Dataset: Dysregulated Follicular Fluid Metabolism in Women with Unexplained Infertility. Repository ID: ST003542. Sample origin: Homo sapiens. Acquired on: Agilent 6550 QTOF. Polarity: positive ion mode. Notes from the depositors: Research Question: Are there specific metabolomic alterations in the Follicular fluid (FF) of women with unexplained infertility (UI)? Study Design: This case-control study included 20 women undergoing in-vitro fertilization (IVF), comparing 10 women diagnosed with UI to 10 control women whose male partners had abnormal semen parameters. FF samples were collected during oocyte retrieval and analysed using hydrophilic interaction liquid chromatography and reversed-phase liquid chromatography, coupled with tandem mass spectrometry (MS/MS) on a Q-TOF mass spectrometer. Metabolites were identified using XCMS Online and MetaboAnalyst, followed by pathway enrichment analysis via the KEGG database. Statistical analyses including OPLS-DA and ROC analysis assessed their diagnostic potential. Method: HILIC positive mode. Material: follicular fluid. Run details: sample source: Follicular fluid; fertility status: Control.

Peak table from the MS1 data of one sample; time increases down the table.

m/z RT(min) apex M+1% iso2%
222.076 12.16 3.0e3 - -
153.065 12.16 1.9e3 - -
160.052 12.22 8.0e3 - -
218.099 12.22 6.1e3 - -
129.992 12.22 2.6e3 - -
347.126 12.22 1.7e3 - -
446.240 12.22 1.0e3 - -
202.080 12.28 1.0e4 - -
114.065 12.28 9.0e3 - -
205.085 12.28 1.8e3 - -
144.100 12.28 1.4e3 - -
305.151 12.28 1.2e3 - -
203.082 12.37 3.8e3 - -
277.118 12.37 2.7e3 - -
175.035 12.37 2.4e3 - -
256.121 12.37 2.3e3 - -
174.075 12.37 1.6e3 - -
223.142 12.37 1.2e3 - -
211.067 12.42 5.5e3 - -
196.059 12.42 3.4e3 - -
131.116 12.42 2.9e3 - -
201.041 12.42 2.4e3 - -
232.116 12.42 2.4e3 - -
394.201 12.42 2.4e3 - -
138.054 12.42 1.9e3 - -
172.095 12.42 1.4e3 - -
410.222 12.42 1.4e3 - -
220.081 12.42 1.3e3 - -
261.088 12.42 1.2e3 - -
388.249 12.42 1.1e3 - -
265.048 12.42 9.4e2 - -
277.091 12.49 2.0e3 - -
493.276 12.49 1.8e3 - -
295.201 12.49 1.2e3 - -
312.198 12.49 8.8e2 - -
273.105 12.58 6.5e3 - -
172.150 12.58 4.7e3 - -
189.085 12.58 3.8e3 - -
172.058 12.58 2.5e3 - -
211.145 12.58 2.2e3 - -
150.111 12.58 2.0e3 - -
208.059 12.58 2.0e3 - -
225.086 12.58 1.7e3 - -
148.078 12.58 1.6e3 - -
101.075 12.58 1.3e3 - -
436.222 12.58 1.3e3 - -
174.147 12.64 4.6e3 - -
306.151 12.64 4.6e3 - -
339.193 12.64 2.7e3 - -
240.093 12.64 2.4e3 - -
339.157 12.64 1.6e3 - -
468.278 12.64 1.5e3 - -
333.208 12.64 1.5e3 - -
378.203 12.64 1.3e3 - -
411.107 12.64 1.2e3 - -
114.054 12.64 1.2e3 - -
341.189 12.64 1.1e3 - -
539.314 12.64 1.1e3 - -
288.141 12.70 2.7e3 - -
310.166 12.70 2.0e3 - -
282.116 12.70 2.0e3 - -
377.183 12.70 1.4e3 - -
345.156 12.70 1.1e3 - -
512.281 12.70 1.0e3 - -
229.098 12.70 1.0e3 - -
100.080 12.76 8.6e3 - -
143.117 12.76 5.4e3 - -
206.115 12.76 2.3e3 - -
256.118 12.76 2.3e3 - -
225.131 12.76 1.3e3 - -
143.000 12.85 5.2e3 - -
171.057 12.85 2.4e3 - -
163.120 12.85 1.7e3 - -
191.029 12.85 1.4e3 - -
361.156 12.85 1.3e3 - -
563.280 12.85 9.9e2 - -
408.202 12.91 1.7e3 - -
585.264 12.91 1.6e3 - -
200.071 12.91 1.3e3 - -
142.094 12.91 1.3e3 - -
110.095 12.91 1.2e3 - -
253.013 12.91 1.2e3 - -
402.145 12.98 6.9e3 - -
217.085 12.98 6.6e3 - -
495.261 12.98 3.1e3 43 -
347.123 12.98 2.8e3 - -
206.099 12.98 1.6e3 - -
317.113 12.98 1.5e3 - -
491.295 12.98 1.3e3 - -
328.170 12.98 1.1e3 - -
100.075 13.04 9.1e3 - -
197.052 13.04 2.0e3 - -
138.090 13.04 1.9e3 - -
222.111 13.04 1.4e3 - -
165.137 13.04 1.3e3 - -
170.061 13.04 1.1e3 - -
169.138 13.04 1.1e3 - -
231.146 13.04 1.0e3 - -
130.085 13.13 4.2e3 - -
217.134 13.13 3.1e3 - -
